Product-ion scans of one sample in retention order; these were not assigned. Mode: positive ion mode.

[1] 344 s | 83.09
55.05 (999)
54.22 (171)
54.24 (162)
54.26 (109)
54.21 (106)
69.67 (103)
54.27 (100)
70.92 (26)
57.02 (23)

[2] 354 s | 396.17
203.11 (999)
220.14 (947)
341.08 (158)
379.14 (119)
283.68 (91)
129.52 (62)
200.45 (62)
193.46 (60)
193.54 (55)
319.93 (47)
353.26 (46)
193.62 (46)
262.83 (45)
270.46 (42)
207.66 (39)
120.21 (37)
129.64 (36)
343.28 (34)
125.10 (31)
341.19 (31)
193.69 (29)
129.60 (29)
143.05 (27)
129.56 (27)
341.13 (27)
168.21 (26)
129.55 (26)
143.11 (25)
173.10 (25)
348.93 (25)
129.53 (23)
102.42 (22)
319.77 (21)
193.77 (21)
320.24 (20)

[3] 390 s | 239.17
221.12 (999)
221.15 (692)
193.13 (242)
153.10 (144)
203.14 (128)
69.65 (125)
69.68 (120)
69.67 (107)
85.28 (94)
129.59 (92)
92.76 (91)
200.46 (91)
92.81 (82)
69.72 (82)
69.71 (81)
193.60 (80)
129.54 (79)
193.50 (78)
69.69 (78)
193.69 (73)
92.73 (73)
193.16 (63)
120.11 (58)
175.15 (54)
193.77 (47)
70.92 (45)
92.88 (44)
92.86 (44)
94.90 (43)
203.11 (42)
92.88 (34)
142.94 (32)
87.12 (30)
93.03 (29)
185.13 (29)
179.14 (29)

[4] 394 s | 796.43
647.32 (999)
665.33 (596)
341.08 (489)
520.28 (428)
283.68 (385)
778.41 (377)
467.24 (302)
672.83 (296)
571.70 (279)
270.22 (195)
760.41 (188)
516.28 (143)
626.89 (142)
343.28 (137)
352.93 (131)
262.82 (120)
502.27 (114)
409.32 (112)
207.66 (100)
319.99 (98)
474.93 (97)
534.28 (95)
683.91 (94)
319.86 (87)
319.89 (85)
307.44 (83)
588.40 (77)
668.10 (74)
320.15 (73)
341.19 (71)
319.68 (70)
264.29 (68)
207.68 (68)
313.19 (65)
239.36 (61)
332.90 (61)

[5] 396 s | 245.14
227.13 (999)
170.06 (479)
85.26 (310)
69.63 (307)
69.66 (260)
69.63 (250)
209.12 (242)
185.13 (228)
193.45 (220)
209.13 (220)
69.65 (203)
69.62 (195)
69.66 (185)
69.69 (181)
129.50 (179)
200.46 (176)
193.51 (167)
92.71 (166)
92.69 (166)
203.08 (159)
92.74 (155)
92.68 (155)
199.15 (118)
70.92 (105)
170.99 (104)
144.08 (99)
228.13 (95)
168.21 (80)
142.95 (79)
217.12 (71)
131.08 (70)
156.89 (66)
143.03 (66)
217.16 (65)
108.96 (65)
161.10 (63)

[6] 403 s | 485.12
309.09 (999)
341.11 (186)
467.24 (113)
283.68 (111)
200.45 (72)
129.43 (67)
262.82 (60)
193.42 (59)
270.23 (59)
343.28 (59)
193.54 (58)
193.62 (57)
352.96 (57)
193.34 (56)
129.55 (55)
120.11 (53)
129.49 (50)
129.50 (49)
474.93 (49)
193.33 (44)
193.38 (42)
129.47 (42)
319.72 (41)
129.52 (40)
480.42 (38)
193.40 (37)
341.00 (37)
129.59 (37)
348.93 (35)
319.92 (33)
172.95 (30)
282.23 (29)
341.21 (28)
319.85 (28)
319.83 (27)
139.02 (26)

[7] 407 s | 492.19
299.13 (999)
475.16 (510)
316.19 (294)
341.10 (224)
467.23 (154)
283.68 (148)
129.50 (115)
193.44 (90)
200.45 (85)
343.27 (84)
193.63 (79)
193.40 (72)
193.49 (71)
193.55 (69)
319.97 (62)
262.82 (60)
193.51 (60)
473.25 (58)
129.46 (57)
168.20 (55)
143.03 (55)
299.17 (55)
193.41 (54)
199.59 (53)
412.32 (52)
129.55 (51)
129.48 (50)
207.66 (49)
319.85 (48)
129.53 (48)
281.12 (44)
474.98 (42)
341.20 (42)
142.94 (40)
341.15 (39)
211.11 (37)

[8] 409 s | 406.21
274.14 (999)
341.12 (366)
195.14 (290)
388.18 (261)
283.68 (250)
193.43 (144)
200.45 (130)
343.29 (122)
129.50 (121)
352.94 (119)
270.22 (115)
262.83 (113)
189.05 (107)
193.38 (104)
207.67 (102)
129.55 (100)
129.47 (98)
199.59 (97)
193.51 (94)
193.39 (92)
193.58 (90)
129.49 (87)
193.63 (86)
193.53 (85)
120.10 (82)
129.46 (81)
348.90 (73)
319.78 (69)
170.96 (66)
319.97 (64)
168.21 (62)
319.85 (59)
341.01 (56)
338.75 (54)
341.16 (49)
292.19 (48)

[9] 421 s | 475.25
253.14 (999)
298.20 (388)
314.23 (147)
346.21 (104)
164.04 (88)
169.12 (84)
341.06 (48)
151.11 (44)
283.68 (33)
467.25 (27)
353.18 (23)

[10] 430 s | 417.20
292.12 (999)
399.20 (207)
341.11 (179)
303.17 (148)
283.68 (96)
241.18 (85)
193.55 (68)
270.20 (68)
262.83 (61)
200.45 (60)
352.92 (60)
343.29 (58)
129.53 (58)
129.47 (56)
193.48 (53)
409.30 (51)
120.09 (50)
193.46 (49)
193.38 (49)
193.63 (49)
129.56 (46)
129.53 (45)
193.50 (41)
199.59 (40)
193.58 (38)
193.36 (37)
381.22 (35)
193.43 (35)
341.21 (35)
319.67 (33)
319.77 (32)
168.21 (31)
348.92 (29)
319.97 (29)
223.17 (28)
319.83 (27)

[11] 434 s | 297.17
279.16 (999)
279.21 (435)
283.68 (202)
201.13 (144)
261.15 (142)
270.21 (132)
92.72 (130)
200.45 (124)
85.28 (109)
262.83 (106)
120.09 (105)
193.50 (102)
193.55 (101)
92.74 (98)
129.53 (98)
92.79 (97)
85.27 (94)
129.56 (92)
92.76 (92)
193.59 (90)
92.74 (86)
207.67 (86)
129.49 (85)
156.86 (69)
94.89 (64)
168.21 (64)
170.98 (60)
255.21 (56)
142.92 (54)
71.98 (52)
92.86 (47)
87.10 (47)
86.93 (46)
277.83 (45)
92.87 (43)
158.86 (41)

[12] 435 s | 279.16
261.15 (999)
243.14 (443)
85.27 (277)
233.15 (230)
69.65 (218)
69.68 (215)
69.65 (213)
200.45 (210)
270.22 (204)
69.63 (196)
92.72 (193)
69.66 (192)
69.65 (175)
69.74 (154)
92.74 (150)
69.69 (146)
193.44 (143)
129.51 (143)
262.82 (142)
193.51 (141)
69.71 (140)
215.14 (136)
120.10 (125)
261.18 (123)
149.02 (102)
225.13 (99)
261.11 (91)
223.15 (88)
94.89 (87)
279.19 (84)
156.86 (66)
92.86 (65)
92.89 (63)
204.97 (63)
161.79 (62)
92.88 (62)

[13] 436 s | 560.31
384.28 (999)
341.10 (287)
480.74 (200)
283.68 (191)
200.45 (138)
467.24 (126)
353.20 (120)
193.52 (94)
173.07 (89)
193.64 (87)
193.48 (85)
193.54 (75)
193.72 (75)
320.04 (71)
193.68 (71)
343.28 (70)
143.03 (69)
193.56 (67)
207.66 (66)
262.82 (65)
213.66 (59)
199.59 (58)
474.95 (58)
193.58 (52)
193.80 (47)
341.20 (46)
467.37 (45)
320.34 (42)
193.46 (41)
319.78 (39)
279.55 (38)
241.12 (37)
226.31 (37)
383.85 (37)
168.20 (37)
241.90 (36)

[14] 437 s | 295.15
277.14 (999)
277.18 (329)
277.22 (311)
283.68 (299)
259.13 (242)
92.77 (213)
270.23 (201)
85.27 (188)
200.45 (187)
92.75 (185)
193.68 (167)
262.83 (164)
193.49 (151)
92.71 (151)
129.59 (149)
193.60 (149)
129.53 (146)
129.56 (134)
92.71 (130)
92.72 (125)
193.50 (123)
199.59 (121)
120.11 (120)
259.17 (101)
168.21 (88)
231.14 (83)
172.95 (80)
281.24 (76)
92.87 (72)
161.97 (64)
133.89 (60)
217.79 (57)
155.99 (56)
201.89 (49)

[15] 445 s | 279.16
263.16 (999)
245.15 (249)
263.13 (166)
69.69 (163)
69.66 (126)
85.27 (120)
270.21 (111)
265.02 (109)
69.65 (101)
200.45 (95)
69.65 (91)
69.72 (90)
120.09 (87)
69.68 (87)
129.56 (87)
92.73 (86)
92.78 (86)
92.73 (85)
69.68 (82)
69.72 (80)
92.76 (79)
193.59 (79)
262.83 (71)
94.89 (52)
172.93 (48)
221.15 (47)
92.89 (45)
204.99 (43)
168.21 (43)
142.92 (43)
193.81 (38)
245.12 (38)
235.15 (37)
92.86 (37)
92.88 (35)
92.87 (33)

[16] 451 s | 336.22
277.14 (999)
175.11 (644)
147.12 (121)
283.68 (120)
85.28 (100)
131.09 (73)
92.74 (66)
200.45 (65)
92.73 (61)
193.46 (58)
92.75 (56)
193.62 (53)
193.54 (51)
92.71 (51)
85.29 (49)
92.83 (49)
92.78 (48)
193.45 (47)
270.19 (46)
92.75 (45)
199.59 (44)
319.91 (40)
262.83 (39)
92.87 (38)
120.08 (37)
320.26 (32)
94.88 (28)
320.12 (26)
267.14 (24)
270.26 (23)
92.86 (23)
142.91 (21)
147.10 (21)
107.02 (21)
269.94 (21)
118.95 (21)

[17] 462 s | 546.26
335.19 (999)
283.68 (361)
341.14 (270)
467.25 (270)
197.08 (268)
341.10 (268)
353.19 (258)
200.45 (194)
474.93 (182)
193.47 (180)
343.29 (175)
193.59 (171)
193.67 (161)
193.55 (131)
193.53 (126)
262.83 (125)
270.22 (120)
352.93 (115)
341.20 (108)
193.75 (106)
207.67 (102)
193.43 (102)
193.57 (99)
199.59 (97)
237.11 (92)
341.00 (88)
320.03 (85)
193.45 (79)
193.50 (76)
409.31 (73)
193.39 (72)
168.21 (71)
340.93 (68)
247.52 (66)
143.01 (65)
491.43 (64)

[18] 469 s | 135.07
107.08 (999)
54.23 (155)
54.24 (131)
54.22 (119)
93.07 (114)
54.25 (112)
54.27 (90)
69.65 (84)
85.27 (77)
79.05 (56)
70.92 (39)
92.88 (33)
120.11 (30)
117.07 (26)
51.92 (20)

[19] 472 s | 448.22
237.15 (999)
255.16 (470)
341.10 (316)
413.18 (247)
283.68 (201)
209.15 (141)
430.29 (132)
200.45 (125)
270.22 (123)
352.94 (117)
343.28 (107)
129.62 (96)
193.65 (94)
129.53 (91)
193.48 (90)
262.83 (88)
193.72 (87)
409.33 (82)
193.53 (78)
193.59 (77)
120.10 (77)
207.67 (75)
129.66 (74)
193.45 (70)
193.56 (68)
129.56 (67)
129.57 (67)
193.58 (66)
341.21 (62)
168.21 (53)
320.13 (53)
320.30 (50)
348.93 (50)
319.94 (49)
156.87 (48)
278.99 (44)

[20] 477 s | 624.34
448.31 (999)
606.33 (639)
341.13 (279)
283.68 (160)
467.27 (158)
571.70 (122)
200.45 (108)
193.65 (97)
343.30 (88)
193.48 (85)
430.29 (80)
352.93 (78)
193.56 (77)
270.22 (70)
193.73 (67)
199.59 (67)
348.93 (65)
193.53 (62)
193.50 (61)
320.15 (60)
262.84 (59)
319.94 (52)
480.39 (49)
193.61 (48)
409.33 (45)
193.68 (44)
193.59 (44)
193.46 (39)
341.18 (39)
341.07 (38)
279.11 (38)
320.32 (38)
194.65 (37)
196.98 (37)
346.15 (36)
207.66 (36)

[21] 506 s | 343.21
325.20 (999)
341.12 (463)
283.68 (347)
307.19 (344)
92.78 (246)
85.28 (194)
193.60 (194)
193.56 (163)
200.45 (158)
262.82 (152)
92.82 (145)
92.79 (144)
193.62 (143)
193.71 (143)
207.66 (141)
92.81 (138)
92.81 (128)
343.27 (126)
85.29 (124)
92.85 (123)
193.76 (123)
120.09 (110)
270.21 (106)
193.79 (98)
92.87 (92)
94.89 (87)
92.86 (86)
289.18 (84)
193.87 (82)
172.93 (81)
92.86 (79)
168.20 (78)
92.90 (73)
102.91 (70)
320.04 (67)
207.09 (65)

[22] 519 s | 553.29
376.25 (999)
331.19 (871)
424.25 (544)
201.16 (499)
392.28 (427)
341.11 (405)
467.26 (254)
187.15 (217)
390.26 (204)
283.68 (202)
229.16 (199)
270.22 (153)
200.45 (146)
343.30 (125)
193.47 (122)
193.55 (116)
262.83 (113)
409.32 (102)
193.51 (101)
480.39 (98)
352.94 (95)
474.93 (90)
193.66 (88)
193.64 (87)
207.67 (87)
535.29 (86)
172.94 (84)
348.94 (83)
193.69 (82)
247.17 (81)
211.15 (78)
199.59 (78)
193.74 (76)
142.92 (74)
239.36 (73)
193.45 (61)

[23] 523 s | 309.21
291.20 (999)
273.19 (571)
85.28 (277)
283.68 (275)
129.61 (164)
193.61 (162)
92.77 (159)
270.20 (156)
92.72 (147)
262.83 (145)
200.45 (142)
92.87 (102)
120.09 (93)
199.91 (76)
94.89 (74)
168.21 (68)

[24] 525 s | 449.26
431.22 (999)
349.14 (619)
341.12 (113)
344.19 (105)
331.13 (102)
244.10 (95)
255.21 (75)
283.68 (59)
413.21 (58)
193.57 (47)
200.45 (42)
326.18 (40)
273.22 (40)
129.54 (38)
193.66 (34)
199.59 (30)
193.56 (28)
193.50 (28)
207.66 (28)
343.28 (27)
262.82 (26)
320.00 (25)
129.58 (25)
193.74 (23)
353.25 (23)
407.22 (22)
193.62 (21)

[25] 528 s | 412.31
359.26 (999)
377.27 (294)
341.15 (263)
341.25 (248)
283.68 (134)
337.25 (124)
200.45 (94)
343.28 (86)
193.62 (84)
193.46 (83)
193.49 (79)
207.66 (66)
193.69 (66)
262.82 (62)
193.55 (62)
319.94 (62)
129.65 (61)
129.50 (59)
120.10 (57)
129.59 (55)
352.92 (54)
193.44 (53)
199.58 (53)
193.57 (53)
320.08 (51)
129.55 (51)
193.77 (51)
193.60 (51)
353.26 (51)
129.52 (50)
270.22 (46)
319.99 (46)
353.20 (42)
287.20 (38)
157.85 (36)
409.31 (35)

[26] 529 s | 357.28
341.25 (999)
341.14 (312)
323.24 (200)
283.68 (178)
92.74 (120)
343.28 (115)
85.28 (110)
200.45 (105)
262.82 (102)
193.43 (99)
129.53 (90)
92.83 (81)
270.23 (68)
172.95 (59)
352.96 (58)
320.03 (54)
282.82 (52)
120.11 (51)
348.94 (47)
95.96 (47)
86.93 (46)
94.90 (46)
201.02 (37)

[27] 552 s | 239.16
221.15 (999)
69.67 (325)
85.28 (261)
92.76 (235)
69.69 (235)
69.72 (225)
69.68 (216)
193.59 (197)
200.45 (177)
69.66 (173)
207.17 (125)
94.97 (107)
92.88 (103)
87.11 (90)
193.16 (90)

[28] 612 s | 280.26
263.24 (999)
245.23 (600)
69.77 (225)
85.28 (178)
69.73 (176)
92.82 (167)
69.72 (164)
200.45 (149)
193.65 (145)
92.89 (142)
193.87 (135)
270.47 (134)
69.71 (132)
262.82 (113)
92.88 (94)
92.95 (87)
92.93 (86)
94.98 (74)
265.02 (67)
78.01 (57)
173.10 (55)
161.13 (53)
278.04 (53)
129.82 (46)
264.28 (44)
108.05 (43)

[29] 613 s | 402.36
283.26 (999)
341.14 (216)
283.68 (141)
193.74 (105)
129.69 (99)
270.44 (93)
353.23 (86)
343.27 (80)
200.45 (74)
120.20 (70)
262.82 (67)
207.66 (66)
129.65 (56)
199.59 (53)
173.08 (51)
193.66 (51)
193.84 (50)
129.76 (49)
129.77 (47)
193.87 (46)
193.91 (45)
320.36 (44)
129.73 (43)
341.26 (42)
193.79 (41)
143.05 (38)
281.90 (37)
193.62 (36)
168.20 (36)
320.46 (35)
193.97 (35)
129.84 (32)
193.68 (30)
320.24 (29)
103.00 (28)
211.00 (28)

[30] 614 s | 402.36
283.26 (999)
341.15 (303)
283.68 (185)
343.27 (115)
200.45 (114)
193.78 (112)
129.72 (107)
193.63 (96)
193.87 (93)
193.71 (77)
207.66 (75)
129.63 (71)
348.92 (69)
193.95 (68)
320.23 (67)
262.81 (65)
199.59 (59)
265.80 (42)
353.21 (40)
353.42 (40)
143.06 (39)
145.11 (38)
122.06 (38)
230.05 (38)
218.28 (38)
151.88 (35)
281.23 (33)
279.87 (32)
245.90 (30)

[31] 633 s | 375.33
313.24 (999)
341.11 (460)
283.68 (258)
211.21 (222)
92.82 (194)
193.81 (160)
270.47 (160)
200.45 (152)
193.66 (149)
92.91 (136)
193.89 (135)
262.82 (133)
343.28 (129)
92.87 (128)
353.27 (126)
92.93 (123)
129.73 (123)
193.74 (114)
92.83 (113)
193.77 (112)
129.64 (112)
193.72 (105)
92.90 (105)
92.88 (104)
94.98 (103)
120.21 (98)
92.82 (97)
92.80 (96)
173.10 (96)
199.59 (94)
193.69 (93)
168.21 (93)
92.85 (88)
143.06 (86)
129.83 (79)
92.96 (71)

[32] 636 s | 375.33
313.24 (999)
341.14 (371)
283.68 (278)
211.21 (202)
193.65 (130)
92.79 (127)
92.83 (125)
92.81 (121)
343.26 (118)
270.48 (113)
129.64 (111)
200.45 (111)
120.22 (107)
262.80 (107)
207.65 (104)
353.28 (103)
193.84 (91)
320.20 (85)
92.92 (84)
348.94 (67)
94.99 (67)
92.94 (57)
173.11 (54)
253.96 (50)
168.19 (48)
248.14 (48)
92.95 (48)
116.91 (43)

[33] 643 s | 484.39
467.36 (999)
341.15 (224)
283.68 (124)
467.23 (111)
200.45 (97)
343.27 (75)
270.50 (72)
193.67 (68)
129.68 (67)
193.72 (60)
129.65 (60)
193.81 (60)
129.60 (59)
120.22 (57)
353.31 (56)
193.63 (55)
193.89 (54)
193.59 (51)
262.82 (51)
193.74 (50)
207.66 (49)
409.76 (48)
129.62 (48)
129.73 (47)
199.59 (46)
474.93 (45)
320.20 (41)
341.26 (35)
481.35 (34)
193.91 (34)
319.97 (33)
168.20 (33)
193.79 (32)
250.31 (31)
320.16 (31)
143.08 (31)

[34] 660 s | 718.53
701.51 (999)
341.15 (272)
672.86 (165)
572.25 (152)
467.26 (149)
283.68 (145)
270.48 (97)
200.45 (93)
262.84 (89)
353.27 (87)
547.33 (82)
474.93 (80)
193.74 (71)
193.66 (67)
193.89 (67)
193.79 (65)
193.77 (61)
343.30 (58)
409.72 (57)
193.63 (54)
287.26 (54)
193.87 (54)
307.74 (54)
193.62 (53)
239.59 (52)
341.10 (50)
193.83 (49)
193.69 (47)
243.23 (46)
341.19 (45)
683.88 (45)
193.71 (45)
199.58 (45)
193.73 (44)
348.93 (44)
627.63 (42)

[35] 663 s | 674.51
657.48 (999)
341.15 (230)
672.82 (162)
572.26 (148)
467.24 (147)
283.69 (125)
270.48 (92)
193.66 (86)
200.45 (81)
262.82 (80)
503.30 (79)
343.28 (75)
353.28 (74)
193.80 (70)
409.72 (64)
207.66 (63)
193.98 (59)
193.90 (59)
569.43 (56)
341.04 (55)
193.83 (53)
193.79 (51)
474.95 (49)
627.71 (45)
239.60 (45)
193.77 (43)
194.05 (41)
341.11 (40)
193.75 (37)
287.26 (37)
199.59 (36)
193.87 (36)
193.74 (36)
320.37 (35)
573.77 (33)
320.38 (33)

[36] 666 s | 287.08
177.07 (999)
283.68 (272)
69.72 (250)
69.75 (237)
85.29 (187)
92.81 (183)
92.86 (169)
92.91 (165)
200.45 (158)
193.82 (144)
193.63 (141)
69.81 (136)
193.75 (134)
262.83 (133)
270.46 (132)
94.98 (104)
92.96 (99)
143.05 (92)
193.90 (88)
87.10 (84)
283.29 (71)
274.21 (62)
168.21 (61)
166.05 (60)
241.75 (59)
204.92 (55)
135.95 (52)
81.95 (51)

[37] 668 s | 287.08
177.07 (999)
283.68 (271)
69.73 (229)
85.29 (210)
92.83 (205)
193.72 (179)
200.45 (159)
92.86 (159)
69.79 (155)
129.64 (144)
193.85 (139)
207.67 (130)
262.83 (109)
92.89 (107)
92.92 (91)
94.99 (80)
193.94 (68)
168.21 (60)
170.98 (59)
173.12 (57)
89.09 (53)
282.23 (51)
136.11 (51)
235.29 (49)
182.11 (47)
121.01 (47)

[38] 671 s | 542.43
525.40 (999)
341.13 (312)
283.68 (201)
467.24 (195)
270.47 (141)
353.27 (121)
193.74 (110)
200.45 (97)
207.66 (94)
474.94 (92)
262.82 (88)
199.59 (87)
193.87 (87)
409.71 (81)
193.78 (79)
320.27 (79)
480.83 (79)
193.95 (78)
193.82 (77)
343.28 (76)
193.67 (66)
371.23 (62)
287.26 (60)
193.77 (60)
348.94 (60)
168.21 (57)
239.59 (56)
193.64 (56)
320.42 (56)
173.10 (52)
194.03 (50)
341.24 (50)
193.98 (49)
193.92 (49)
193.84 (48)
341.08 (47)

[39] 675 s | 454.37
437.35 (999)
341.12 (304)
283.68 (204)
193.79 (125)
200.45 (117)
129.67 (114)
193.68 (104)
193.70 (96)
193.60 (96)
343.29 (94)
193.74 (94)
353.27 (87)
270.47 (83)
320.15 (80)
193.87 (78)
262.83 (78)
207.67 (76)
129.60 (73)
129.63 (72)
409.71 (67)
193.66 (67)
199.59 (66)
193.58 (66)
129.59 (65)
120.21 (64)
319.98 (60)
363.79 (59)
341.06 (58)
341.24 (49)
194.02 (49)
262.81 (43)
193.85 (42)
279.05 (42)
173.09 (42)
191.81 (41)
344.42 (39)

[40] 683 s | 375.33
313.24 (999)
341.17 (526)
283.68 (384)
211.20 (258)
270.47 (224)
92.89 (178)
193.79 (169)
92.82 (169)
200.45 (165)
193.63 (157)
129.63 (153)
343.28 (147)
353.27 (146)
120.21 (141)
262.82 (134)
207.66 (134)
92.80 (131)
92.94 (129)
94.98 (112)
193.93 (107)
348.93 (103)
320.22 (103)
143.06 (84)
191.81 (81)
293.71 (66)

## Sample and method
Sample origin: Homo sapiens
MS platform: LTQ Orbitrap
Time: 24 h
Material: urine
Treatment: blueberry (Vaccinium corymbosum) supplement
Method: positive ionization, DDA, LTQ Orbitrap
Dataset: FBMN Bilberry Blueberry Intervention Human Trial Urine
